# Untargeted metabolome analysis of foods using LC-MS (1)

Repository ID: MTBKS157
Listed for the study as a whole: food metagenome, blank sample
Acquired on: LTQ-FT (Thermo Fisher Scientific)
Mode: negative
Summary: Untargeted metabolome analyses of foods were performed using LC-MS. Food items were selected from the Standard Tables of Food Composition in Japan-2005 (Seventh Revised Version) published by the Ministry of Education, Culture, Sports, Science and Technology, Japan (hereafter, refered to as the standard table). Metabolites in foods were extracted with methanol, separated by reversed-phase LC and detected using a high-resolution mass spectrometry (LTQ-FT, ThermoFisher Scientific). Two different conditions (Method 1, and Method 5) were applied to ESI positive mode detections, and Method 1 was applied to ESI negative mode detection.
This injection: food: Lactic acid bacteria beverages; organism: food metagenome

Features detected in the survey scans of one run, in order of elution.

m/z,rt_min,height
915.762,9.60,9.7e3
1296.649,9.60,7.0e3
722.837,9.60,6.1e3
851.764,9.60,5.8e3
304.918,9.60,4.6e3
618.860,9.63,2.3e4
1054.210,9.63,1.4e4
552.416,9.63,1.2e4
436.868,9.63,1.2e4
979.741,9.63,1.1e4
460.354,9.63,8.8e3
692.809,9.63,8.6e3
1247.648,9.63,7.9e3
981.739,9.63,7.7e3
917.247,9.63,5.3e3
368.286,9.63,4.9e3
622.321,9.65,1.8e4
867.260,9.65,1.4e4
907.774,9.65,1.2e4
1166.690,9.65,1.2e4
933.735,9.65,1.1e4
794.292,9.65,8.4e3
944.718,9.65,7.7e3
1047.218,9.65,7.3e3
1207.633,9.65,6.8e3
681.308,9.65,6.5e3
868.757,9.65,5.9e3
517.595,9.65,4.9e3
605.843,9.68,1.6e4
517.898,9.68,1.5e4
536.868,9.68,1.2e4
1111.699,9.68,1.1e4
925.748,9.68,1.1e4
811.265,9.68,8.5e3
553.847,9.68,8.5e3
786.784,9.68,6.3e3
736.302,9.71,2.3e4
923.251,9.71,2.1e4
646.856,9.71,1.8e4
989.230,9.71,1.8e4
780.774,9.71,1.4e4
424.931,9.71,1.4e4
826.754,9.71,1.3e4
926.743,9.71,1.1e4
551.854,9.71,9.7e3
1174.679,9.71,9.2e3
1086.664,9.71,8.6e3
648.852,9.71,7.8e3
915.263,9.71,7.7e3
638.832,9.71,7.1e3
670.714,9.71,4.9e3
1126.178,9.74,2.3e4
1184.667,9.74,2.2e4
789.147,9.74,2.1e4
556.842,9.74,2.1e4
1117.689,9.74,1.8e4
504.880,9.74,1.4e4
728.812,9.74,1.3e4
1167.691,9.74,1.3e4
1055.708,9.74,1.2e4
808.745,9.74,1.2e4
520.216,9.74,7.7e3
418.889,9.74,7.3e3
842.117,9.74,4.8e3
752.280,9.77,2.9e4
1061.199,9.77,2.8e4
1062.696,9.77,2.1e4
818.754,9.77,2.0e4
434.865,9.77,1.6e4
998.217,9.77,1.4e4
980.741,9.77,1.4e4
394.587,9.77,1.2e4
483.724,9.77,1.2e4
1183.168,9.77,1.1e4
826.738,9.77,1.1e4
694.770,9.77,1.1e4
1135.167,9.77,1.1e4
1320.615,9.77,1.0e4
1354.018,9.77,1.0e4
1248.147,9.77,9.2e3
878.777,9.77,8.9e3
554.844,9.77,8.8e3
1192.157,9.77,8.6e3
1038.232,9.77,8.4e3
450.790,9.77,7.3e3
451.072,9.77,6.7e3
559.888,9.77,6.5e3
851.282,9.77,5.7e3
679.311,9.80,2.5e4
736.800,9.80,2.2e4
1190.656,9.80,2.1e4
552.421,9.80,2.1e4
273.960,9.80,2.0e4
1141.656,9.80,1.8e4
810.269,9.80,1.7e4
966.131,9.80,1.3e4
613.811,9.80,1.3e4
908.771,9.80,1.3e4
727.812,9.80,1.3e4
1071.184,9.80,1.2e4
502.201,9.80,1.2e4
850.783,9.80,1.2e4
520.718,9.80,1.2e4
1199.147,9.80,1.1e4
615.796,9.80,1.1e4
746.287,9.80,1.0e4
519.589,9.80,9.8e3
1120.187,9.80,9.8e3
934.733,9.80,8.7e3
1241.657,9.80,8.1e3
803.278,9.80,8.0e3
917.742,9.80,7.2e3
1231.982,9.80,6.3e3
520.969,9.80,5.6e3
1242.161,9.80,5.5e3
1178.677,9.80,5.4e3
750.993,9.80,5.2e3
987.729,9.84,2.8e4
1005.705,9.84,2.7e4
670.822,9.84,2.7e4
759.767,9.84,2.6e4
789.167,9.84,2.3e4
274.957,9.84,2.2e4
422.888,9.84,1.8e4
1077.177,9.84,1.7e4
394.591,9.84,1.7e4
518.466,9.84,1.6e4
847.075,9.84,1.6e4
764.796,9.84,1.6e4
1255.635,9.84,1.5e4
1045.221,9.84,1.4e4
859.271,9.84,1.3e4
548.841,9.84,1.2e4
561.637,9.84,1.1e4
813.764,9.84,1.1e4
884.234,9.84,9.4e3
1168.691,9.84,8.7e3
499.852,9.84,8.6e3
615.828,9.84,8.2e3
665.832,9.84,8.1e3
368.284,9.84,7.6e3
760.269,9.84,7.3e3
1102.710,9.84,7.0e3
449.382,9.84,6.6e3
565.610,9.84,6.4e3
963.543,9.84,6.2e3
808.734,9.84,5.7e3
750.210,9.87,2.7e4
817.259,9.87,2.6e4
1126.677,9.87,2.5e4
988.730,9.87,2.5e4
967.430,9.87,2.5e4
1120.625,9.87,2.4e4
1069.187,9.87,2.4e4
174.956,9.87,2.3e4
1124.127,9.87,2.2e4
947.218,9.87,2.2e4
748.649,9.87,2.1e4
561.199,9.87,2.1e4
1127.652,9.87,2.0e4
673.226,9.87,1.8e4
1122.373,9.87,1.7e4
424.944,9.87,1.6e4
932.240,9.87,1.5e4
1125.886,9.87,1.4e4
1013.692,9.87,1.4e4
793.293,9.87,1.3e4
1110.699,9.87,1.3e4
460.354,9.87,1.2e4
1248.647,9.87,1.2e4
1314.624,9.87,1.1e4
671.968,9.87,1.1e4
674.488,9.87,1.0e4
1019.684,9.87,1.0e4
1040.693,9.87,1.0e4
925.249,9.87,9.9e3
1296.649,9.87,9.8e3
916.262,9.87,9.8e3
1109.699,9.87,9.7e3
1088.656,9.87,9.5e3
1064.693,9.87,9.4e3
1186.663,9.87,8.9e3
737.301,9.87,8.6e3
564.723,9.87,8.6e3
647.856,9.87,8.3e3
535.874,9.87,7.9e3
851.765,9.87,7.9e3
890.228,9.87,7.6e3
520.341,9.87,7.4e3
519.965,9.87,7.3e3
386.939,9.87,7.0e3
448.262,9.87,6.5e3
450.225,9.87,6.4e3
939.229,9.90,2.6e4
1214.623,9.90,2.6e4
958.698,9.90,2.3e4
882.238,9.90,2.3e4
690.546,9.90,2.2e4
959.687,9.90,2.2e4
942.720,9.90,2.2e4
677.027,9.90,2.1e4
857.771,9.90,2.0e4
675.755,9.90,1.9e4
889.726,9.90,1.7e4
520.858,9.90,1.7e4
1072.680,9.90,1.6e4
1312.626,9.90,1.5e4
1056.704,9.90,1.3e4
1192.655,9.90,1.2e4
1127.178,9.90,1.1e4
1344.582,9.90,1.1e4
606.344,9.90,1.1e4
806.790,9.90,1.0e4
910.734,9.90,1.0e4
562.515,9.90,9.9e3
814.759,9.90,9.8e3
1059.703,9.90,9.8e3
450.507,9.90,9.5e3
630.310,9.90,9.3e3
928.742,9.90,8.9e3
491.863,9.90,8.9e3
960.969,9.90,8.5e3
841.133,9.90,8.3e3
695.290,9.90,8.1e3
1020.376,9.90,7.5e3
1136.164,9.90,7.5e3
520.090,9.90,7.2e3
680.311,9.90,6.8e3
1313.127,9.90,6.7e3
1015.382,9.90,6.5e3
832.737,9.90,6.5e3
749.429,9.90,6.4e3
638.831,9.90,6.3e3
1321.615,9.90,6.3e3
403.918,9.93,2.8e4
517.720,9.93,2.8e4
614.744,9.93,2.7e4
1199.646,9.93,2.7e4
747.094,9.93,2.3e4
174.956,9.93,2.3e4
1328.603,9.93,2.2e4
1012.198,9.93,2.2e4
1062.199,9.93,2.1e4
614.333,9.93,2.0e4
997.219,9.93,1.9e4
1118.188,9.93,1.9e4
1381.011,9.93,1.8e4
481.136,9.93,1.8e4
796.784,9.93,1.7e4
613.695,9.93,1.6e4
1191.156,9.93,1.6e4
1206.633,9.93,1.4e4
518.840,9.93,1.4e4
1263.625,9.93,1.3e4
559.453,9.93,1.3e4
1044.720,9.93,1.3e4
845.085,9.93,1.3e4
1104.821,9.93,1.2e4
795.790,9.93,1.2e4
980.242,9.93,1.2e4
894.755,9.93,1.2e4
483.075,9.93,1.2e4
482.104,9.93,1.2e4
998.715,9.93,1.1e4
1142.156,9.93,1.1e4
560.761,9.93,1.1e4
479.853,9.93,1.1e4
480.494,9.93,1.1e4
518.093,9.93,1.0e4
1184.167,9.93,1.0e4
1175.679,9.93,1.0e4
819.254,9.93,1.0e4
914.762,9.93,9.6e3
916.744,9.93,9.1e3
480.173,9.93,8.6e3
1239.660,9.93,8.0e3
1249.148,9.93,7.2e3
957.134,9.93,7.1e3
558.586,9.93,7.1e3
517.347,9.93,7.0e3
1200.145,9.93,6.9e3
292.929,9.93,6.9e3
536.835,9.93,6.4e3
1026.033,9.93,5.8e3
852.795,9.93,5.8e3
844.093,9.93,5.6e3
612.650,9.96,2.7e4
690.510,9.96,2.6e4
1125.676,9.96,2.5e4
516.976,9.96,2.4e4
308.907,9.96,2.4e4
866.260,9.96,2.4e4
1053.210,9.96,2.2e4
687.300,9.96,2.2e4
560.325,9.96,2.1e4
563.838,9.96,2.0e4
610.570,9.96,1.8e4
858.770,9.96,1.7e4
924.251,9.96,1.7e4
745.786,9.96,1.7e4
1134.167,9.96,1.6e4
846.079,9.96,1.5e4
839.171,9.96,1.5e4
688.795,9.96,1.5e4
867.756,9.96,1.4e4
1128.175,9.96,1.3e4
1348.938,9.96,1.2e4
1343.900,9.96,1.2e4
394.584,9.96,1.2e4
1240.657,9.96,1.1e4
516.234,9.96,1.0e4
1256.139,9.96,1.0e4
876.745,9.96,1.0e4
737.798,9.96,9.8e3
1247.649,9.96,9.3e3
840.151,9.96,8.6e3
481.781,9.96,8.2e3
699.784,9.96,8.0e3
449.944,9.96,6.7e3
1020.707,9.96,6.6e3
448.541,9.96,5.3e3
517.596,9.96,5.2e3
613.792,9.99,2.6e4
424.939,9.99,1.4e4
1313.626,9.99,1.3e4
1110.199,9.99,1.2e4
1185.666,9.99,1.1e4
631.805,9.99,9.2e3
460.347,9.99,8.9e3
1129.421,9.99,8.7e3
1024.713,9.99,7.6e3
1118.882,9.99,6.8e3
572.821,9.99,6.7e3
480.815,9.99,6.2e3
348.940,10.07,8.9e3
432.893,10.07,7.4e3
462.921,10.07,7.3e3
660.854,10.07,6.7e3
416.915,10.07,6.0e3
450.844,10.07,5.1e3
813.072,10.10,2.3e4
943.031,10.10,1.0e4
881.047,10.10,9.7e3
897.025,10.10,7.2e3
580.803,10.10,6.4e3
553.157,10.15,2.8e4
797.095,10.15,1.4e4
667.137,10.15,1.3e4
537.179,10.15,7.5e3
621.131,10.15,6.7e3
637.109,10.15,6.1e3
583.184,10.15,5.2e3
751.089,10.15,4.5e3
767.067,10.15,4.4e3
939.415,10.19,5.2e3
534.972,10.19,5.0e3
793.309,10.19,4.0e3
977.363,10.19,3.7e3
631.256,10.23,1.2e4
455.188,10.23,8.3e3
405.014,10.23,5.6e3
710.205,10.23,5.1e3
756.210,10.23,4.0e3
307.151,10.28,9.6e3
672.258,10.32,1.3e4
1327.426,10.32,5.2e3
1246.399,10.37,1.3e4
1165.372,10.37,1.3e4
1188.375,10.37,1.1e4
710.236,10.37,1.1e4
664.230,10.37,7.2e3
1269.402,10.37,5.2e3
1223.396,10.37,5.1e3
478.168,10.37,3.8e3
1084.345,10.42,1.8e4
1107.348,10.42,1.5e4
980.317,10.42,1.1e4
1061.343,10.42,1.1e4
1142.370,10.42,8.2e3
537.191,10.42,7.8e3
694.240,10.42,6.6e3
549.171,10.42,4.6e3
497.210,10.42,4.4e3
317.147,10.42,3.8e3
1003.319,10.47,1.7e4
1026.321,10.47,1.6e4
946.298,10.47,5.7e3
1199.365,10.47,4.1e3
1013.785,10.52,7.1e3
1060.317,10.52,6.9e3
1037.815,10.52,5.8e3
616.171,10.52,4.1e3
378.918,10.52,4.0e3
452.923,10.56,2.4e4
520.910,10.56,1.6e4
614.828,10.56,8.9e3
682.816,10.56,7.7e3
766.777,10.56,7.4e3
979.792,10.56,6.8e3
956.787,10.56,6.4e3
